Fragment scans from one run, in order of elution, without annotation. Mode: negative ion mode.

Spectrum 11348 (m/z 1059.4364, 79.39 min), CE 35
491.383=4% 492.124=5% 509.211=15% 510.374=7% 511.272=4% 525.278=4% 543.179=30% 544.157=21% 545.151=20% 662.235=4% 724.555=4% 758.483=5% 759.658=5% 769.590=4% 784.407=7% 785.386=5% 801.240=31% 802.412=100% 803.394=51% 1014.880=3% 1016.230=4% 1043.326=5%

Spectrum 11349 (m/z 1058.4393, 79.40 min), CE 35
327.370=6% 490.259=6% 508.153=8% 541.766=12% 542.368=26% 592.821=8% 594.330=9% 670.397=7% 671.240=6% 746.121=6% 756.230=9% 781.284=8% 799.541=30% 800.328=100% 858.909=7% 919.781=8% 928.389=5% 1014.549=10% 1022.643=6% 1030.579=20% 1039.231=6% 1040.459=16%

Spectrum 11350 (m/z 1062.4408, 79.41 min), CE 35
387.252=12% 493.581=11% 509.176=11% 510.169=11% 511.050=16% 512.392=19% 526.335=7% 543.285=17% 544.297=25% 545.278=24% 546.266=12% 741.357=8% 758.872=23% 760.561=13% 769.567=9% 801.832=19% 803.194=100% 804.237=65% 982.475=8% 993.440=11% 1017.739=7% 1044.883=22%

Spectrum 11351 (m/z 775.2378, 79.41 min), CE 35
251.210=10% 315.177=31% 325.124=15% 329.012=35% 343.230=29% 391.312=25% 419.164=29% 434.314=17% 444.484=14% 445.242=15% 461.253=7% 462.242=100% 463.306=71% 480.127=8% 503.319=49% 582.830=14% 583.501=8% 611.349=21% 637.273=46% 654.838=14% 697.751=8% 729.526=44%

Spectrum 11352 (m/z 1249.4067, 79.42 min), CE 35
938.328=3% 1111.596=20% 1112.393=100% 1113.418=3% 1130.414=2%

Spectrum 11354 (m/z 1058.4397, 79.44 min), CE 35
393.325=3% 410.120=7% 463.980=12% 490.401=4% 508.196=3% 524.319=5% 542.083=37% 550.338=5% 652.776=4% 659.705=8% 686.556=4% 741.745=4% 756.537=10% 766.438=10% 782.216=8% 799.216=11% 800.329=100% 806.891=7% 840.966=24% 996.111=5% 997.072=14% 1040.276=26%

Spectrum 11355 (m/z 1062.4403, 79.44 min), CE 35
493.348=7% 509.398=10% 511.313=8% 525.409=9% 543.309=26% 544.418=21% 545.267=33% 546.265=11% 640.444=12% 723.498=6% 758.989=18% 760.644=6% 770.447=6% 802.420=34% 803.351=100% 804.174=42% 891.614=6% 980.244=7% 1016.159=6% 1017.343=9% 1024.114=6% 1026.005=6%

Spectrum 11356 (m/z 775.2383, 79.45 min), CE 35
283.170=8% 311.342=10% 315.149=24% 325.249=14% 329.144=34% 343.244=21% 391.228=38% 419.346=50% 445.306=19% 462.132=100% 463.259=71% 474.963=18% 481.303=11% 503.311=48% 583.231=15% 587.344=8% 611.356=14% 631.643=6% 637.222=19% 654.835=20% 728.499=30% 729.675=42%

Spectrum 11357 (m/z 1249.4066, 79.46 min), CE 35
920.229=3% 938.429=4% 1086.324=2% 1111.547=18% 1112.373=100% 1113.504=3% 1129.768=4% 1130.628=4%

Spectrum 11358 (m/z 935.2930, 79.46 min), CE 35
365.164=10% 443.274=5% 459.338=5% 503.039=6% 553.482=5% 579.306=7% 595.472=5% 607.020=7% 609.214=13% 623.286=100% 651.277=5% 677.375=12% 743.305=9% 752.774=6% 771.304=74% 787.343=37% 797.251=18% 815.247=94% 891.375=7% 903.508=8% 907.199=9% 917.299=6%

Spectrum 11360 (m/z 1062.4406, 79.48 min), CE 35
387.938=8% 464.988=5% 489.482=7% 509.383=16% 510.316=11% 511.450=13% 527.288=13% 543.271=26% 544.628=35% 545.344=47% 546.205=13% 723.309=8% 749.435=6% 759.288=6% 786.475=6% 801.670=10% 802.661=66% 803.394=100% 804.391=59% 966.788=17% 1010.566=9% 1017.616=9%

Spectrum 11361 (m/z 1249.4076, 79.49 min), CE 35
625.435=2% 626.321=2% 937.314=3% 938.351=7% 939.463=2% 1086.305=2% 1111.471=16% 1112.403=100% 1113.494=2% 1129.693=5% 1130.400=13% 1131.296=5%

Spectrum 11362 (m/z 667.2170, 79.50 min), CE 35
193.247=19% 325.371=43% 337.403=11% 375.177=16% 407.047=11% 431.083=15% 451.659=14% 473.124=100% 503.269=19% 505.464=36% 528.616=36% 572.280=37% 586.786=17% 604.443=11% 624.385=20% 631.408=20% 637.414=15% 638.451=16% 645.533=14% 648.264=18% 649.409=81% 652.164=20%

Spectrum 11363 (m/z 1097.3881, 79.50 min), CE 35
380.149=5% 495.292=5% 521.231=3% 580.959=100% 607.368=9% 636.717=11% 752.746=3% 767.269=4% 786.497=5% 839.407=36% 883.165=8% 898.979=14% 916.846=14% 918.987=9% 966.395=9% 1050.092=4% 1050.930=10% 1051.568=13% 1053.481=22% 1054.596=23%

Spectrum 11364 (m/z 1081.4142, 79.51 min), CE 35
353.164=3% 402.439=13% 513.596=6% 531.323=8% 564.064=8% 564.681=3% 565.320=59% 571.211=4% 669.666=6% 735.767=3% 749.926=16% 750.750=34% 805.522=13% 823.413=100% 881.718=2% 991.042=5% 1041.428=6% 1063.149=13%

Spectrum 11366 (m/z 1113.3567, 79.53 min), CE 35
545.322=12% 556.129=7% 563.090=9% 573.356=14% 588.169=17% 597.058=37% 701.161=17% 724.287=7% 769.471=8% 776.252=8% 783.023=10% 790.076=10% 810.953=8% 837.209=14% 854.548=13% 855.351=100% 936.397=8% 959.321=15% 975.075=10% 1034.539=9% 1068.825=11% 1085.460=30%

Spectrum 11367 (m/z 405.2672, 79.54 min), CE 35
329.329=4% 341.401=30% 343.281=3% 359.299=100% 361.349=6% 373.245=47% 387.370=15%

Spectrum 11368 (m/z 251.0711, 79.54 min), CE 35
88.945=3% 95.907=4% 98.955=23% 106.992=7% 161.009=7% 165.126=13% 166.993=3% 172.204=4% 182.979=12% 191.154=4% 193.061=7% 195.233=7% 204.914=27% 207.209=100% 208.091=38% 209.202=27% 220.967=11% 222.100=51% 223.156=89% 233.252=14% 235.054=9% 235.936=30%

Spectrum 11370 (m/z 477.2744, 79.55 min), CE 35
279.319=100%

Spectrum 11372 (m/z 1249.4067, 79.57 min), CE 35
461.205=4% 475.338=2% 503.352=5% 625.372=24% 773.129=5% 799.466=3% 817.311=7% 827.411=3% 923.371=4% 936.671=4% 937.397=51% 947.426=6% 965.388=9% 991.267=8% 1057.328=3% 1067.656=2% 1083.254=3% 1084.777=4% 1085.488=23% 1110.195=8% 1111.283=37% 1129.311=100%

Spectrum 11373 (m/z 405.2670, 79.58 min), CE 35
359.212=100% 361.292=5% 373.319=43% 387.317=18% 388.434=2%

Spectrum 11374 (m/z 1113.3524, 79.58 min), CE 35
363.061=7% 388.177=4% 521.195=3% 597.113=25% 631.311=3% 680.219=5% 701.239=17% 782.539=3% 831.455=4% 836.551=3% 839.353=12% 854.161=13% 855.199=100% 897.174=4% 913.235=3% 959.402=21% 967.181=4% 973.326=4% 982.961=4% 1051.072=8% 1068.075=5% 1084.559=15%

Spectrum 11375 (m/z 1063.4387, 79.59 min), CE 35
525.501=22% 528.147=11% 529.370=20% 544.139=10% 546.284=23% 547.349=10% 580.296=15% 615.367=12% 693.479=12% 766.915=20% 768.713=10% 785.350=10% 786.594=54% 803.097=100% 804.119=86% 805.066=46% 909.225=13% 989.559=23% 1016.741=10% 1019.610=12% 1027.546=16% 1045.954=10%

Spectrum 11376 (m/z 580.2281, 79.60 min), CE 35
219.835=21% 221.891=19% 269.190=19% 280.965=59% 285.220=86% 331.090=19% 380.862=50% 400.362=49% 505.372=21% 506.735=26% 517.031=72% 518.756=35% 523.666=25% 525.967=39% 534.843=31% 535.753=35% 544.154=30% 549.414=32% 552.007=53% 561.564=100% 562.386=40% 565.360=73%

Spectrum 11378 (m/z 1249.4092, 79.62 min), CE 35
487.192=3% 503.230=9% 623.407=2% 625.289=25% 773.269=4% 799.425=3% 817.207=9% 903.178=3% 919.291=3% 921.183=2% 937.349=60% 947.120=4% 965.332=14% 991.317=8% 1067.369=2% 1083.322=3% 1084.126=2% 1085.356=22% 1110.533=12% 1111.436=23% 1129.325=100%

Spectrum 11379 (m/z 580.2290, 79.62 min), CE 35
221.834=18% 318.866=36% 325.304=38% 349.217=59% 399.172=17% 432.444=24% 434.446=20% 473.417=27% 479.387=20% 487.234=16% 516.938=100% 518.461=22% 534.350=35% 536.223=51% 543.488=36% 547.560=34% 548.730=30% 550.388=26% 555.740=32% 561.633=36% 562.348=28% 573.342=39%

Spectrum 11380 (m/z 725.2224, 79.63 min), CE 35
517.135=7% 531.313=100% 549.292=6% 678.311=2%

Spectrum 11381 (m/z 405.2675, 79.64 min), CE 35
341.382=25% 359.330=100% 361.172=8% 373.328=31% 387.308=14%

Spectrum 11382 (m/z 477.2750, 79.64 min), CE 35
197.090=2% 279.275=100% 280.292=18%

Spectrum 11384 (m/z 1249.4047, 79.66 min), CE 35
503.197=12% 609.314=4% 625.305=31% 773.109=5% 817.221=10% 919.327=3% 936.696=6% 937.385=67% 947.292=5% 965.248=8% 972.508=3% 991.226=15% 1057.265=4% 1083.409=2% 1085.344=21% 1093.282=3% 1110.297=7% 1111.280=27% 1129.381=100% 1179.610=2% 1204.749=3% 1231.462=5%

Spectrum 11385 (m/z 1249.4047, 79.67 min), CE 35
503.238=8% 504.360=3% 625.224=29% 626.379=16% 773.246=3% 799.093=3% 817.202=10% 818.291=3% 937.308=53% 938.443=31% 947.165=4% 963.296=3% 965.277=9% 991.189=15% 992.566=2% 1057.408=4% 1085.428=23% 1086.463=10% 1111.267=66% 1112.373=15% 1129.259=100% 1130.258=48%

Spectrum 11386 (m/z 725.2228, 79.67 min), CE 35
369.208=3% 487.408=2% 517.330=7% 531.261=100% 549.271=6%

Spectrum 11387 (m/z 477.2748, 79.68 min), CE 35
279.288=100% 280.316=18%

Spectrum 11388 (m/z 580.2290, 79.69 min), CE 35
206.924=21% 281.171=58% 301.337=24% 321.753=33% 337.176=38% 346.114=21% 378.387=18% 385.415=31% 409.465=43% 423.222=18% 449.404=16% 494.837=30% 511.156=23% 516.415=19% 517.223=100% 533.441=24% 535.380=30% 536.293=23% 537.688=55% 543.643=23% 547.423=44% 562.146=26%

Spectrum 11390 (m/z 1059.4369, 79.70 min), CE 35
379.092=9% 491.333=6% 509.221=22% 525.153=7% 542.126=9% 543.279=63% 586.950=4% 591.401=4% 602.495=4% 687.385=8% 728.644=7% 749.290=5% 756.083=5% 757.331=7% 767.164=5% 771.532=4% 783.350=11% 800.800=46% 801.517=100% 825.427=4% 1015.680=4% 1041.214=10%

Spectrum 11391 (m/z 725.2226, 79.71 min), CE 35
487.255=3% 517.213=12% 531.316=100% 549.291=6%

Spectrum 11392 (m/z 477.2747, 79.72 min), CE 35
279.320=100% 280.299=13%

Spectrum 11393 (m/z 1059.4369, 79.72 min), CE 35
363.156=6% 379.223=13% 509.387=8% 517.883=6% 525.267=9% 526.234=7% 542.039=7% 543.212=32% 544.338=9% 601.719=7% 706.468=11% 749.115=15% 750.202=6% 757.195=7% 757.800=7% 783.151=9% 801.431=97% 802.483=100% 875.592=8% 999.628=6% 1014.463=6% 1042.453=10%

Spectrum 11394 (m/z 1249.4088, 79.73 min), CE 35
461.338=2% 503.381=6% 625.318=29% 626.313=4% 773.130=5% 774.331=3% 817.398=5% 818.155=3% 937.257=43% 938.302=19% 947.329=4% 965.204=8% 966.409=3% 991.219=5% 992.426=2% 1083.403=2% 1085.362=11% 1086.225=9% 1111.321=100% 1112.349=16% 1129.302=82% 1130.350=33%

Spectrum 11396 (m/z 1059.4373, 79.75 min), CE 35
431.410=3% 457.354=5% 491.393=14% 508.200=5% 509.190=14% 525.316=9% 542.510=17% 543.344=65% 609.218=4% 722.520=4% 723.159=6% 731.225=4% 739.637=4% 757.316=16% 783.092=4% 800.258=17% 801.286=100% 805.815=8% 939.265=6% 1015.540=4% 1025.514=8% 1041.667=5%

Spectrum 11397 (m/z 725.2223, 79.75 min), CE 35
369.251=3% 517.250=9% 518.333=3% 531.310=100% 532.248=32% 549.247=5%

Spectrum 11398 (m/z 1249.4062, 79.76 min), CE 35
503.286=4% 625.316=13% 626.307=4% 773.169=4% 799.260=2% 817.407=2% 937.331=26% 938.363=13% 965.253=4% 991.362=5% 992.279=4% 1057.328=2% 1085.218=10% 1086.213=6% 1111.358=100% 1112.404=6% 1129.262=39% 1130.284=20%

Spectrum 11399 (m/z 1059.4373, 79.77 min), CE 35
492.377=6% 510.267=6% 543.279=45% 544.411=19% 593.803=8% 602.110=12% 662.542=6% 663.464=9% 673.399=8% 758.490=7% 773.301=10% 801.150=60% 802.422=100% 895.263=8% 922.369=6% 926.017=8% 930.420=6% 940.813=8% 970.407=7% 992.579=7% 1013.704=8% 1016.119=5%

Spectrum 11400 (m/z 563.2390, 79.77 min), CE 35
268.011=2% 269.166=100% 311.086=3% 371.270=3% 399.364=6% 413.080=6% 431.127=20% 443.288=11% 489.208=4% 499.357=3% 517.213=76% 545.516=4%

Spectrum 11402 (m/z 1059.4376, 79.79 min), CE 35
457.488=8% 508.186=19% 509.363=5% 542.135=4% 543.286=51% 597.283=8% 657.895=6% 671.417=4% 728.765=4% 739.454=11% 743.367=6% 757.040=10% 765.432=5% 778.613=4% 800.287=15% 801.387=100% 804.410=4% 879.546=5% 998.640=9% 1013.792=7% 1015.448=25% 1041.624=10%

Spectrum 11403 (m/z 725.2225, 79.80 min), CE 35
517.259=8% 518.363=4% 531.261=100% 532.282=33% 549.242=5% 550.297=2%

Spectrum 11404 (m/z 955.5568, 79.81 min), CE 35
514.582=6% 531.369=4% 625.154=21% 697.226=12% 772.626=6% 788.460=18% 789.380=4% 790.310=5% 791.527=15% 816.045=19% 817.339=90% 817.940=4% 833.927=20% 835.371=100% 859.016=9% 864.285=8% 875.589=4% 882.383=4% 889.587=7% 908.743=5% 911.022=4% 923.690=7%

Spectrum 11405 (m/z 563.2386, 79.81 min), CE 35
269.094=84% 279.307=3% 311.098=5% 399.393=5% 417.321=6% 431.185=18% 443.127=4% 479.651=2% 503.308=4% 517.192=100% 545.162=3%

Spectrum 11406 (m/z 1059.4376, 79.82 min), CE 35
317.182=11% 363.284=11% 379.150=18% 481.434=22% 525.530=8% 526.545=13% 543.199=24% 544.250=34% 740.204=10% 750.142=9% 756.635=9% 758.044=15% 799.567=14% 801.323=100% 802.398=56% 886.721=12% 895.717=16% 917.374=10% 1014.045=47% 1015.250=9% 1016.399=11% 1042.456=19%

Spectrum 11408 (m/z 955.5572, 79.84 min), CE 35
313.935=2% 437.412=2% 477.129=7% 570.452=4% 625.474=6% 629.357=3% 675.045=3% 773.450=2% 790.479=11% 791.466=20% 793.245=2% 799.419=3% 815.471=6% 816.578=20% 817.413=31% 833.165=4% 834.158=27% 835.248=100% 910.471=3% 911.471=11%

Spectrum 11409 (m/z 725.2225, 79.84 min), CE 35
517.250=9% 518.307=2% 531.273=100% 532.350=30% 549.337=5%

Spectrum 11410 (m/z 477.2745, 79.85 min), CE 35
279.341=34% 280.292=100% 281.271=11%

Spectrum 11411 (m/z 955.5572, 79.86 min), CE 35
341.257=3% 542.173=8% 625.499=5% 721.881=16% 773.372=24% 790.322=6% 791.469=11% 792.323=10% 804.337=13% 817.959=8% 818.596=24% 828.671=11% 834.094=17% 835.220=9% 836.355=100% 860.600=34% 897.424=8% 898.065=8% 924.994=5% 938.293=18% 939.915=5% 942.189=15%

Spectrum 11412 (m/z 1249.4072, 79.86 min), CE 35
625.233=3% 816.328=3% 937.203=3% 938.440=5% 1086.318=4% 1111.254=16% 1112.388=100% 1113.230=4% 1130.179=7%

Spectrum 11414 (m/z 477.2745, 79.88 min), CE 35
279.274=100%

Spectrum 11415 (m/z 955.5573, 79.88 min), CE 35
309.295=2% 329.127=4% 477.083=8% 504.477=4% 570.116=3% 670.156=3% 749.781=3% 761.090=2% 773.317=5% 789.147=2% 790.394=17% 791.364=46% 803.378=8% 815.336=8% 816.083=7% 817.292=43% 834.648=70% 835.341=100% 859.654=3% 879.332=2% 893.645=4% 923.186=3%

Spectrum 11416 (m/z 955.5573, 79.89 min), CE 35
273.072=5% 279.288=4% 477.360=12% 487.248=4% 624.915=5% 625.686=7% 626.348=10% 790.231=4% 790.955=5% 791.958=9% 792.559=12% 802.239=6% 804.314=4% 816.360=4% 817.694=11% 818.421=14% 827.350=4% 834.843=39% 836.217=100% 860.458=66% 892.087=15% 912.343=13%

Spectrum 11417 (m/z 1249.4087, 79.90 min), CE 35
625.134=2% 938.262=5% 1086.471=4% 1111.402=14% 1112.421=100% 1113.457=5% 1130.368=4% 1131.233=2%

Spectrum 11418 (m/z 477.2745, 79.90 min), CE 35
279.291=35% 280.274=100%

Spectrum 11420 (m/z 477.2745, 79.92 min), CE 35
197.084=2% 279.337=100%

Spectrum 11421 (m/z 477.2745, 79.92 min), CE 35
279.316=33% 280.292=100% 281.333=13%

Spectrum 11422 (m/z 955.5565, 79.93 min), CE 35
345.836=7% 477.565=11% 478.793=5% 624.320=3% 626.213=38% 628.351=11% 630.461=3% 641.245=4% 717.322=2% 777.932=2% 792.542=27% 816.642=18% 817.322=3% 818.316=33% 832.908=3% 834.358=4% 835.500=39% 836.316=100% 860.515=26% 919.065=3% 937.672=6% 938.511=11%

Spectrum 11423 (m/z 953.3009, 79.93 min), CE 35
787.321=2% 789.439=21% 815.342=24% 833.288=100%

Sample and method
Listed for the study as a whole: Petroselinum crispum, blank sample
Mass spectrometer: LTQ-FT (Thermo Fisher Scientific)
Run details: cultivar: Paramount; organism: Petroselinum crispum; treatment: cultivation shelf grown, 15N labeled; tissue: root
Study: LC-MS analysis of parsley
